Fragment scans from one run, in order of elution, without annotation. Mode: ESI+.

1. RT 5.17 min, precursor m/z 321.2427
156.0780 47
159.0673 192
160.0780 350
168.0815 107
172.0758 424
173.0869 45
182.1005 61
183.0689 170
184.0770 722
185.0851 243
196.0780 54
198.0924 999
199.1011 160
210.0908 205
211.0949 51
212.1133 105
221.8653 48
226.1252 84
255.9513 45
289.1786 40

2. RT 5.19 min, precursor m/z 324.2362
159.0689 310
160.0756 115
168.0789 26
172.0769 633
173.0823 100
182.0979 27
183.0680 70
184.0756 359
185.0832 131
186.0908 78
196.0774 38
198.0916 448
199.0963 125
210.0938 35
324.2328 999

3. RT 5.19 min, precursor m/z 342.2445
130.0686 50
132.0461 52
146.0489 50
158.0614 87
159.0666 335
162.0585 47
172.0750 303
173.0719 37
174.0459 54
175.0631 70
176.0699 122
177.0778 55
184.0731 112
186.0884 173
188.0748 54
198.0888 126
199.0838 62
216.1046 54
228.1464 57
232.9370 54
240.2335 99
243.1641 47
257.0637 49
298.8944 59
312.2080 45
324.2288 64
325.2349 94
342.2425 999

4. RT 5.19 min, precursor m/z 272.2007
140.9210 88
147.0646 55
158.0668 72
158.9255 70
159.0696 442
160.0766 51
168.0772 64
170.9319 68
172.0722 171
173.0803 55
175.0649 76
184.0750 430
185.0865 109
186.0775 74
187.0883 55
188.0752 45
189.0726 70
199.0971 41
270.1806 426
272.1996 999

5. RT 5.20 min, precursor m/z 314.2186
95.0896 117
146.0635 237
147.0623 86
159.0702 293
170.0912 194
172.0775 210
173.0826 154
174.0576 231
175.0624 351
176.0671 151
182.1003 92
183.0735 157
184.0760 456
186.0896 166
188.0741 644
189.0639 89
198.0920 447
203.0922 92
212.0777 123
239.9346 126
245.1062 234
260.0667 89
273.2112 173
288.9181 108
296.3383 154
300.0858 120
311.2020 92
312.2267 999

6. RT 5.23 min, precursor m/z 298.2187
84.9579 86
159.0710 377
160.0710 169
160.8192 129
164.0605 111
167.0787 115
168.0853 75
171.0611 68
172.0767 385
175.0648 75
176.9335 119
184.0747 650
185.0822 129
186.0686 137
188.0659 104
189.0462 83
194.8923 108
197.0785 93
203.1011 97
226.1289 75
231.0727 97
284.1919 68
296.2004 101
298.2159 999

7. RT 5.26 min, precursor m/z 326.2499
110.1027 64
144.0862 53
147.0315 55
156.0858 55
159.0690 189
161.0620 53
167.0047 62
168.0805 68
170.0580 68
172.0735 617
173.0788 191
174.0544 62
178.0461 59
183.0736 95
184.0763 404
184.2025 62
185.0788 132
187.1232 55
189.0727 57
198.0937 551
199.1062 79
200.1057 162
210.0878 86
227.1076 55
239.1357 75
281.0847 55
324.2325 729
326.2507 999

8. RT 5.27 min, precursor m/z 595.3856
86.0957 550
97.0387 408
155.0681 897
199.0882 408
200.0967 489
205.0591 652
286.1944 387
305.9442 856
306.2452 408
329.0644 774
331.1562 326
347.1472 774
371.1580 612
392.2262 550
393.0471 815
429.8207 795
431.5271 469
490.8631 999
492.1067 673

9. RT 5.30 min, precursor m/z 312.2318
84.9580 120
85.0263 94
98.0143 125
98.9758 94
128.9877 100
145.0825 91
146.0592 213
172.0780 128
175.0642 199
184.0752 672
185.0776 176
188.0676 282
189.0396 117
198.0867 122
213.1139 100
221.0302 128
221.1060 102
227.0985 142
228.0982 233
231.0438 125
245.1032 390
246.1050 105
260.1386 94
263.1169 154
296.3327 137
297.3316 122
310.1952 94
312.2297 999

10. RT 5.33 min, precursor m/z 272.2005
120.0416 46
142.0731 46
158.0585 32
159.0638 230
160.0786 78
172.0787 115
173.0883 63
174.0507 59
175.0582 144
176.0696 44
184.0754 307
185.0812 81
187.0966 49
188.0681 42
198.0907 146
200.0782 47
201.0802 39
211.0991 41
228.9457 41
231.9550 37
259.7682 39
270.1862 334
272.1983 999

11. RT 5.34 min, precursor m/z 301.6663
91.0559 485
146.0512 485
159.0678 999
160.0762 363
172.0751 742
175.0730 560
176.0611 560
186.0573 485
187.0531 288
194.9455 605
198.0817 485
212.2212 591
227.0978 394
237.0893 363
298.1976 348
299.2205 560

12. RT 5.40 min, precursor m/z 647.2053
111.0478 71
130.0615 71
203.0833 76
260.1660 999
261.1660 79
273.0219 95
302.9365 92
310.9812 79
320.9978 95
362.0177 97
384.0284 100
385.0396 95
386.0403 134
388.0411 87
391.0604 90
403.0572 177
404.0600 300
405.0560 108
406.0472 385
431.9777 84
471.0291 103
555.1060 163
556.1052 119
558.1054 219
598.1179 82
644.1923 137
645.2013 169
647.2043 250

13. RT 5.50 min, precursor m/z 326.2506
158.0670 21
159.0649 186
160.0769 37
161.0762 12
168.0814 52
170.0582 11
172.0782 145
173.0840 17
175.0651 14
183.0630 19
184.0751 271
185.0811 219
186.0901 57
198.0885 55
199.0973 13
207.0538 11
214.1129 12
256.1756 15
284.2032 11
324.2341 16
326.2469 999

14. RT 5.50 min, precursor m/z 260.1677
130.0760 34
146.0660 109
146.9079 35
147.0646 51
172.0804 79
175.0613 421
176.0656 122
184.0755 47
186.0571 80
188.0732 135
189.0773 50
216.9275 34
242.1615 40
258.1532 75
260.1644 999

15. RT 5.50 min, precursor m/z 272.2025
146.0594 78
159.0693 388
160.0726 94
168.0278 107
168.0823 94
172.0819 297
173.0721 51
173.9704 67
175.0639 118
176.1039 72
184.0738 228
185.0800 110
187.0972 123
188.0662 107
195.9262 78
198.0913 88
212.1012 78
248.9433 64
270.1872 747
272.2014 999

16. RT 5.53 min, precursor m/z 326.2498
90.0370 15
102.0363 21
130.0684 20
139.0054 17
158.0505 15
159.0659 206
160.0682 34
167.0756 20
168.0735 14
172.0735 160
173.0808 44
182.1000 15
184.0745 233
185.0826 206
186.0906 82
187.0793 17
188.1007 17
190.0438 20
198.0889 86
199.0957 32
214.1290 15
226.1287 30
227.0978 18
245.1556 16
284.2024 21
287.2515 16
310.3407 16
326.2467 999

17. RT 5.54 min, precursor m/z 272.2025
115.0526 49
131.0662 78
145.0592 43
147.0698 43
159.0698 165
160.0715 60
168.0852 64
170.0577 41
171.1233 47
172.0751 134
173.0850 64
174.0540 80
175.0598 76
184.0747 340
185.0779 84
186.0871 45
187.1054 58
188.0679 107
189.0723 45
214.1104 47
243.1339 49
267.9370 64
270.1822 206
272.2034 999

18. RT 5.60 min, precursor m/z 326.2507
159.0668 177
160.0730 30
168.0809 32
172.0775 140
173.0808 47
184.0757 282
185.0835 155
186.0896 62
190.0256 13
198.0955 26
212.1024 13
214.1231 11
227.0981 15
228.1375 19
326.2475 999

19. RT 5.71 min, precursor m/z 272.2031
146.0591 69
154.0695 49
159.0680 146
159.9877 49
172.0744 146
173.0801 108
174.0794 61
177.0522 49
178.9912 47
184.0749 203
185.0796 311
186.0563 118
188.0706 106
189.0676 71
199.0969 47
200.0965 41
270.1849 244
272.1998 999

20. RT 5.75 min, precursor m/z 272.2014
110.0020 60
145.0514 75
159.0672 394
160.0740 98
168.0818 77
172.0715 221
173.0881 44
174.0674 44
175.0559 71
184.0711 134
185.0773 150
186.0898 75
187.0878 65
188.0655 42
189.0808 44
212.1003 50
270.1821 296
270.2893 44
272.2020 999

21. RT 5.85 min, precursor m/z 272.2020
147.8670 80
154.9091 115
159.0682 368
160.0682 74
168.0852 58
172.0758 269
173.0831 102
174.0540 60
184.0749 351
185.0858 211
186.0909 230
198.0907 74
200.0692 74
226.1766 52
260.9201 82
270.1839 549
272.1991 999

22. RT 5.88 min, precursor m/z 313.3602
172.0751 100
175.0645 104
186.0954 87
188.0744 217
189.0810 74
199.0697 80
212.1005 67
250.9579 63
272.2079 77
295.7724 67
296.3307 999
297.3344 150
303.1584 50
305.2192 70

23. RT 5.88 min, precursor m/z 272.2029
158.0665 56
158.9573 51
159.0168 101
159.0678 248
160.0788 115
172.0733 506
173.0799 64
184.0752 429
185.0794 192
200.1053 59
211.1084 69
241.1501 59
270.1821 418
272.1992 999

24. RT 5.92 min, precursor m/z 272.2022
93.0556 31
158.0666 36
159.0679 233
160.0713 65
168.0770 34
172.0734 163
173.0754 44
175.0658 103
184.0732 166
186.0868 41
188.0658 41
270.1841 183
272.2004 999

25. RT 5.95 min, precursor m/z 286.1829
118.0667 149
129.0673 153
146.0631 88
147.0700 228
159.0676 279
172.0753 88
175.0631 465
176.0687 153
179.0595 163
184.0752 144
185.1838 107
186.0498 409
188.0740 190
200.0651 98
207.0535 125
212.1101 88
220.2065 172
221.8363 167
241.2395 98
286.1810 999

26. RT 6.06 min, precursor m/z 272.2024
145.0521 48
159.0658 68
169.0789 48
172.0835 77
173.0889 35
175.0711 45
182.9186 33
184.0757 211
185.0784 100
186.0736 48
187.0974 52
188.0751 45
193.1261 48
198.0914 32
200.1286 80
204.9590 32
207.0907 47
225.0668 53
227.1274 50
231.0830 32
259.2045 35
270.1852 303
272.2017 999

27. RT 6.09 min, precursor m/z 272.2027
146.0603 70
159.0672 401
160.0744 70
168.0785 95
170.1091 108
172.0762 198
175.0662 122
184.0751 249
185.0828 127
186.0868 84
198.0972 70
230.1551 79
250.2137 138
257.0145 89
259.1957 173
270.1880 539
272.2036 999

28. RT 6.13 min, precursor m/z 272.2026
145.0527 67
148.8697 44
159.0680 411
160.0714 206
172.0796 129
173.0851 49
175.0695 62
184.0732 186
185.0803 80
186.0882 124
194.9292 44
212.1022 44
244.1904 67
258.1803 58
259.1850 44
270.1908 440
272.2036 999

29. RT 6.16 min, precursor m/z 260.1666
104.0488 66
146.0568 69
147.0698 122
148.0769 90
151.8547 112
162.0587 74
172.0758 69
173.0806 88
174.0631 58
175.0631 534
176.0703 50
177.0697 72
179.0088 72
232.0627 88
260.1687 999

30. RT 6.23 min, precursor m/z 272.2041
146.0674 69
146.8773 45
154.0622 43
158.0593 45
159.0677 165
160.0795 108
161.0705 43
169.0791 84
172.0778 206
173.0892 110
175.0654 130
177.0360 47
184.0752 341
185.0779 179
186.0528 55
199.0977 102
219.1020 41
270.1852 275
272.2019 999

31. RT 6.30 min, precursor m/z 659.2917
141.1029 59
151.1487 63
172.1176 63
237.0706 46
260.2523 44
266.1880 48
277.2512 52
313.2005 63
393.0857 48
395.0976 59
457.1475 74
510.2432 105
582.2713 52
637.4026 44
657.3074 48
659.2862 999

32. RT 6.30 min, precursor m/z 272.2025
122.0970 64
130.0689 58
159.0699 593
160.0726 62
168.0826 71
170.0916 43
172.0736 118
173.0974 47
184.0711 287
185.0801 227
186.0878 169
188.0751 43
200.1061 56
210.9611 79
212.1013 43
270.1855 270
272.2005 999

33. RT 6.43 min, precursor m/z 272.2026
117.0647 50
118.0668 54
135.1181 46
144.0787 48
159.0664 332
160.0840 62
168.0803 73
172.0772 270
173.0867 89
175.0537 131
176.0701 50
177.0780 46
184.0764 440
185.0973 50
186.0906 108
187.0972 44
200.1059 91
202.0763 52
228.0022 44
270.1857 527
272.2001 999

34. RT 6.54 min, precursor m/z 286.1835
146.0643 67
158.0508 62
159.0702 48
172.0755 69
174.0544 62
175.0601 325
176.0709 74
184.0753 154
186.0563 313
187.0661 78
188.0712 99
198.0911 53
199.0972 51
200.0728 94
202.0828 154
214.0828 74
216.0973 83
228.0984 58
242.0423 62
270.1855 71
272.3060 55
284.1691 90
284.2832 67
286.1854 999

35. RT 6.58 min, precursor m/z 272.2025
130.0685 146
146.0591 87
159.0699 574
160.0683 90
163.0593 115
168.0790 338
172.0766 766
173.0874 115
175.0647 178
176.0672 132
184.0753 999
185.0802 303
186.0832 174
188.0746 84
245.1658 115
270.1848 334
270.3046 94

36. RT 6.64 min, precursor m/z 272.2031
158.0626 79
158.9813 77
159.0673 521
160.0733 133
172.0759 373
183.0817 74
184.0742 442
185.0836 432
186.0908 194
187.0879 49
198.0972 95
200.0962 72
270.1870 616
272.2019 999

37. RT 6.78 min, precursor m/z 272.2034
120.0489 132
130.0760 159
131.0738 145
147.0624 132
158.0589 159
159.0685 604
160.0743 282
168.0865 254
172.0783 595
173.0848 345
174.0852 86
175.0565 163
183.0650 109
184.0773 854
185.0842 82
186.0862 327
187.0535 104
198.1001 91
270.1846 999

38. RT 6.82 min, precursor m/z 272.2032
133.8611 85
159.0661 461
160.0723 107
168.0787 151
172.0756 282
173.0799 46
174.0876 38
175.0645 141
183.0731 42
184.0770 538
185.0809 58
186.0779 46
188.0795 93
198.0955 40
200.0840 79
203.0918 75
270.1819 342
272.2003 999

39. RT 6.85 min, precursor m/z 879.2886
116.0545 59
172.1149 214
286.0363 42
471.1052 999
472.1050 210
473.1009 484
474.1066 50

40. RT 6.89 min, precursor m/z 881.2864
116.0554 74
172.1172 335
286.0301 45
471.1055 999
472.1063 325
473.1025 480
474.1085 133
475.1003 46

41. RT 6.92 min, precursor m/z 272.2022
130.0685 36
131.9141 27
146.0591 29
146.8768 28
147.0622 30
154.0695 28
159.0685 569
160.0740 121
168.0816 30
172.0768 288
173.0777 57
175.0600 35
176.0698 41
178.0544 37
183.0647 26
184.0767 301
185.0819 121
186.0837 51
198.0909 72
200.0965 35
201.2070 37
258.1376 35
270.1859 253
272.1997 999

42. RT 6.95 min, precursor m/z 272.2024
147.0703 47
148.8768 25
158.1953 24
159.0692 346
160.0747 37
166.0672 31
168.0857 31
169.0826 49
172.0757 208
173.0805 158
175.0620 57
183.0996 44
184.0742 223
185.0838 76
186.0911 89
188.0688 32
189.0728 29
189.1605 26
198.1362 29
213.1328 30
269.8820 24
270.1843 322
272.2011 999

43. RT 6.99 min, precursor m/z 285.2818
117.0651 123
144.0332 166
146.0521 87
147.0603 143
155.0687 111
159.0641 135
160.0450 79
162.0591 147
174.0568 448
175.0631 860
176.0671 115
183.0656 95
184.0760 182
186.0517 999
187.0591 127
187.9182 107
188.0668 79
189.0734 151
198.0919 170
200.0721 222
202.0858 115
203.0839 95
222.9114 83
244.1401 75
259.1640 111
268.1682 115

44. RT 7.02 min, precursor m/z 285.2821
130.0684 106
146.0575 122
147.0661 103
159.0675 190
160.0740 113
161.0374 87
162.0539 77
168.0935 81
173.0548 87
174.0527 210
175.0639 528
183.0609 71
184.0750 81
185.0969 113
186.0569 999
187.0605 345
188.0691 216
198.0925 100
202.0849 93
202.1755 90
204.1014 64
206.8332 74
214.1291 68
216.0829 74
230.1143 87
240.1479 106
241.1304 93
245.1856 74

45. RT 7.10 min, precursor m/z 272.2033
117.0575 62
130.0247 49
131.0516 85
145.0822 65
154.0772 65
158.0585 93
159.0666 676
160.0520 49
167.0702 98
168.0805 70
172.0761 849
173.0765 121
175.0617 101
176.0696 75
183.0645 160
184.0724 387
185.0818 715
186.0866 274
187.0836 83
188.0698 116
198.0895 137
200.0782 77
201.0712 70
214.0917 62
256.1034 77
270.1837 999
270.3210 54

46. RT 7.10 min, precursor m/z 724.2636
143.0854 76
145.0439 76
210.0447 64
260.1587 62
270.1743 62
333.0361 71
371.1694 83
374.0731 62
401.0808 95
405.1042 81
413.2657 62
415.1075 95
415.2636 86
433.1165 136
449.0999 107
471.1383 78
540.2577 71
627.1570 195
645.8279 102
667.1987 283
683.2307 999
684.2264 461
685.2313 459
686.2229 138
687.1923 64
688.1951 71
701.2400 95
702.2112 69

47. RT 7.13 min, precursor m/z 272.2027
146.0595 32
158.0591 24
158.9725 23
159.0668 270
160.0681 30
168.0858 17
172.0759 228
173.0838 67
174.0883 29
175.0617 45
184.0762 166
185.0848 123
186.0918 52
188.0795 26
198.0887 54
200.1100 19
214.1205 34
228.8599 20
270.1860 408
272.2034 999

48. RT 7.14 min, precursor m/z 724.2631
145.9671 59
199.1425 59
241.1907 91
260.1701 49
269.0870 57
272.6958 53
323.1487 51
333.0288 59
334.1372 69
335.2917 65
341.0351 57
359.0675 128
382.0685 57
385.1646 53
399.0863 116
408.8221 49
417.0858 65
433.1133 67
434.1137 65
593.3735 67
667.1973 136
668.2130 63
683.2346 999
684.2422 225
685.2267 367
686.2209 103
687.2285 59
721.4077 79

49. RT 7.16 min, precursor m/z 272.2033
146.0671 24
159.0704 445
160.0721 84
168.0819 27
170.0748 28
172.0759 214
173.0929 54
175.0646 70
183.0651 21
184.0766 177
185.0811 108
185.1494 24
186.0852 44
187.0973 59
198.0930 38
201.1080 27
213.1143 24
213.2352 23
270.1839 274
272.2039 999

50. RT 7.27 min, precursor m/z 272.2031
130.0683 42
132.0458 52
146.0589 64
158.0692 90
159.0682 999
160.0715 112
160.9924 54
168.0762 130
169.0907 50
170.0688 58
172.0775 478
173.0806 188
174.0708 60
175.0667 106
183.0672 58
184.0752 591
185.0823 348
186.0585 68
187.0984 60
188.0776 64
198.0854 76
215.1187 52
270.1845 789

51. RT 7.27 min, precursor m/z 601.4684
126.0652 77
145.0669 53
147.1239 77
236.0990 55
252.8902 50
260.1665 103
261.1712 82
293.0491 69
316.2183 71
401.2391 50
431.3274 58
487.2815 63
560.2623 50
567.4213 100
598.5503 55
598.8893 92
599.4052 77
599.5353 55
601.4656 999

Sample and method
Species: Pseudomonas aeruginosa
Instrument: microTOF LC
Preparation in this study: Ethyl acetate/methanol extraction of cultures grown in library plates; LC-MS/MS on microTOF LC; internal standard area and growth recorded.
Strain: PA14
Genotype: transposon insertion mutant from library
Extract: ethyl acetate/methanol
Project: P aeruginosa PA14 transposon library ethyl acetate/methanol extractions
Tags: proteomics
